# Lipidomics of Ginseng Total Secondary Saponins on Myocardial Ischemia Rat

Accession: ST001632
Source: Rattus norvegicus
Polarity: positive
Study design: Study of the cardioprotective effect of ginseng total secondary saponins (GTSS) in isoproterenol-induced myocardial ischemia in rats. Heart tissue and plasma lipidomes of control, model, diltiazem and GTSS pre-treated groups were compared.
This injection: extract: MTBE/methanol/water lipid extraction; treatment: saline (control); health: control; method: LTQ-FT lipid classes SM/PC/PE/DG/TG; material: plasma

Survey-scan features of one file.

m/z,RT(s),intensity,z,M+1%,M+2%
620.561,811,4.8e4,-,-,-
830.708,811,2.4e4,-,-,-
905.680,811,1.2e4,-,-,-
894.695,812,2.7e4,1,48,-
920.710,812,2.0e4,-,-,-
798.682,812,2.0e4,1,53,-
701.494,813,2.1e4,-,-,-
814.577,813,1.9e4,-,-,-
844.679,814,2.0e4,-,-,-
841.715,817,9.4e4,1,64,-
647.459,817,5.3e4,-,-,-
870.695,817,5.1e4,1,50,-
815.728,817,2.9e4,1,59,-
815.698,819,4.5e6,1,44,11
407.850,819,1.2e5,2,36,-
407.854,819,2.2e4,-,-,-
837.682,820,1.4e5,1,51,-
853.656,820,2.7e4,-,-,-
630.619,820,2.2e4,-,-,-
648.629,821,4.7e4,1,62,-
622.613,821,2.5e4,-,-,-
812.697,823,5.0e4,1,53,-
964.740,826,1.6e4,-,-,-
596.561,827,1.2e4,-,-,-
829.682,827,1.1e4,-,-,-
817.719,827,1.0e4,-,-,-
829.715,829,3.9e5,1,46,16
622.577,829,1.3e5,1,40,-
851.697,829,3.9e4,-,-,-
627.532,829,2.5e4,-,-,-
643.506,830,3.4e4,1,37,-
668.655,830,3.2e4,1,46,-
636.629,832,8.9e4,1,38,-
618.618,832,3.0e4,-,-,-
681.517,832,1.2e4,-,-,-
990.755,833,3.1e4,1,72,-
940.739,836,2.0e5,1,64,21
945.694,836,2.1e4,-,-,-
961.668,836,1.4e4,-,-,-
731.491,836,9.8e3,-,-,-
801.685,836,8.9e3,-,-,-
787.604,837,8.2e3,-,-,-
1016.770,838,1.3e4,-,-,-
987.684,840,2.4e4,1,67,-
971.711,840,2.1e4,-,-,-
1017.769,840,1.7e4,-,-,-
966.755,841,3.5e5,1,65,23
843.731,842,3.4e4,1,57,-
706.613,843,1.4e4,-,-,-
650.644,844,2.4e5,1,45,10
632.634,844,9.3e4,1,53,-
672.626,844,3.4e4,1,38,-
812.655,845,5.5e4,-,-,-
992.771,845,3.9e5,1,70,27
997.726,845,1.8e4,1,97,-
916.739,846,5.1e4,1,66,-
566.428,848,1.7e4,-,-,-
759.572,849,1.0e4,-,-,-
758.222,850,2.4e4,1,56,-
782.569,851,1.2e4,-,-,-
588.409,851,1.1e4,-,-,-
942.754,852,5.3e5,1,66,22
947.710,852,3.5e4,1,70,-
963.685,852,3.3e4,1,58,-
888.765,853,1.6e4,-,-,-
471.377,853,9.4e3,-,-,-
664.660,854,5.2e4,1,54,-
646.650,854,2.1e4,-,-,-
682.613,854,1.3e4,-,-,-
994.787,855,6.1e4,1,66,37
811.604,855,8.9e3,-,-,-
810.626,856,6.4e3,-,-,-
905.681,857,7.0e3,-,-,-
964.901,858,5.0e4,1,50,-
968.770,858,7.2e5,1,68,27
973.726,858,4.2e4,1,94,-
989.700,858,3.7e4,1,77,-
866.724,858,2.2e4,-,-,-
484.385,858,1.3e4,-,-,-
703.500,858,1.0e4,-,-,-
1019.782,859,3.8e4,1,65,-
533.527,861,1.7e4,-,-,-
918.755,862,3.2e5,-,-,-
920.761,862,7.8e4,1,19,-
939.684,862,1.5e4,-,-,-
892.739,863,9.0e4,1,65,-
731.491,863,8.2e3,-,-,-
923.710,865,2.6e4,1,68,-
919.758,866,2.2e5,-,-,-
994.786,866,1.9e5,1,71,23
916.797,868,1.5e4,-,-,-
842.723,869,2.1e4,-,-,-
944.694,869,8.1e3,-,-,-
944.809,870,7.0e3,-,-,-
688.602,871,8.1e4,1,32,-
965.700,871,2.8e4,-,-,-
880.741,871,1.3e4,-,-,-
890.780,872,2.0e4,-,-,-
945.699,872,8.5e3,-,-,-
944.770,873,6.9e5,1,73,24
949.725,873,5.8e4,1,63,-
758.570,874,1.6e4,-,-,-
696.538,874,1.6e4,-,-,-
996.803,876,5.5e4,1,77,-
714.618,877,1.9e5,1,57,14
868.739,877,8.2e4,1,63,-
906.755,877,5.0e4,1,60,-
680.515,879,5.7e4,-,-,-
886.750,880,2.3e4,-,-,-
970.786,881,3.9e5,1,63,22
1021.796,881,1.9e4,-,-,-
932.770,883,1.4e4,-,-,-
810.626,883,7.4e3,-,-,-
894.754,884,9.7e5,1,60,20
447.377,884,2.0e4,-,-,-
899.710,885,3.8e4,1,64,-
915.686,886,3.2e4,1,82,-
883.253,887,3.0e4,-,-,-
832.242,889,3.7e4,-,-,-
809.622,889,2.0e4,-,-,-
920.769,891,3.6e6,1,64,23
971.781,891,2.3e5,1,87,22
925.725,891,9.0e4,1,60,-
460.384,891,7.8e4,2,69,-
941.699,891,6.7e4,1,79,-
973.807,891,4.2e4,-,-,-
946.786,892,6.3e5,1,68,18
997.799,892,4.9e4,-,-,-
909.770,892,3.0e4,-,-,-
921.670,892,2.2e4,-,-,-
921.461,892,1.3e4,-,-,-
920.850,892,2.3e4,-,-,-
844.739,893,1.7e5,1,50,-
870.755,894,9.0e5,1,62,23
896.770,894,5.3e5,1,69,20
690.617,898,1.4e6,1,50,13
814.578,898,1.2e5,-,-,-
702.496,898,7.0e4,-,-,-
949.805,903,7.5e4,-,-,-
858.755,905,1.2e5,1,59,-
972.802,905,1.0e5,-,-,-
896.770,907,2.3e6,1,62,19
901.726,907,1.1e5,-,-,-
947.781,909,1.8e5,1,63,-
448.385,909,5.5e4,-,-,-
917.700,909,5.2e4,-,-,-
679.511,910,1.8e5,-,-,-
701.493,910,1.6e5,1,45,-
899.780,910,9.6e4,-,-,-
792.596,910,9.3e4,1,54,-
815.581,910,5.3e4,-,-,-
974.799,910,4.9e4,-,-,-
704.634,911,1.1e5,1,60,-
927.741,914,5.8e4,1,77,-
922.786,916,1.6e6,1,67,21
666.618,916,2.9e5,1,56,-
973.798,916,7.8e4,-,-,-
975.820,916,4.4e4,-,-,-
461.393,916,3.7e4,-,-,-
948.802,917,2.3e5,1,69,27
820.739,917,9.0e4,-,-,-
923.748,917,4.2e4,-,-,-
872.770,919,5.6e6,1,63,18
846.754,919,7.4e5,1,56,13
436.385,919,1.2e5,-,-,-
898.786,922,1.0e6,1,51,15
877.726,922,1.0e5,1,41,-
872.807,922,4.6e4,-,-,-
718.649,927,1.4e5,1,61,-
924.801,928,7.3e5,1,64,-
927.810,928,3.5e4,-,-,-
910.785,928,2.6e4,-,-,-
975.812,929,4.7e4,1,63,-
950.818,930,1.2e5,1,61,25
906.260,930,2.7e4,-,-,-
924.730,930,9.1e3,-,-,-
929.758,931,4.8e4,1,72,-
834.755,932,1.3e5,1,60,-
886.786,932,1.0e5,1,52,-
924.760,932,2.4e4,-,-,-
920.770,932,2.1e4,-,-,-
860.770,933,1.8e5,1,62,19
690.618,934,2.2e4,-,-,-
901.795,935,3.8e4,-,-,-
903.742,936,4.7e4,1,75,-
899.726,936,1.4e4,-,-,-
919.715,937,3.7e4,1,52,-
810.603,937,1.6e4,-,-,-
898.786,938,9.9e5,1,60,18
701.493,938,1.5e5,-,-,-
949.796,938,6.8e4,1,46,-
680.515,938,6.3e4,-,-,-
449.393,938,2.0e4,-,-,-
462.401,938,1.1e4,-,-,-
816.583,946,1.2e4,-,-,-
912.801,947,2.7e4,-,-,-
874.722,948,3.7e4,-,-,-
853.727,948,3.4e4,-,-,-
895.714,949,5.7e4,-,-,-
848.736,949,3.7e4,-,-,-
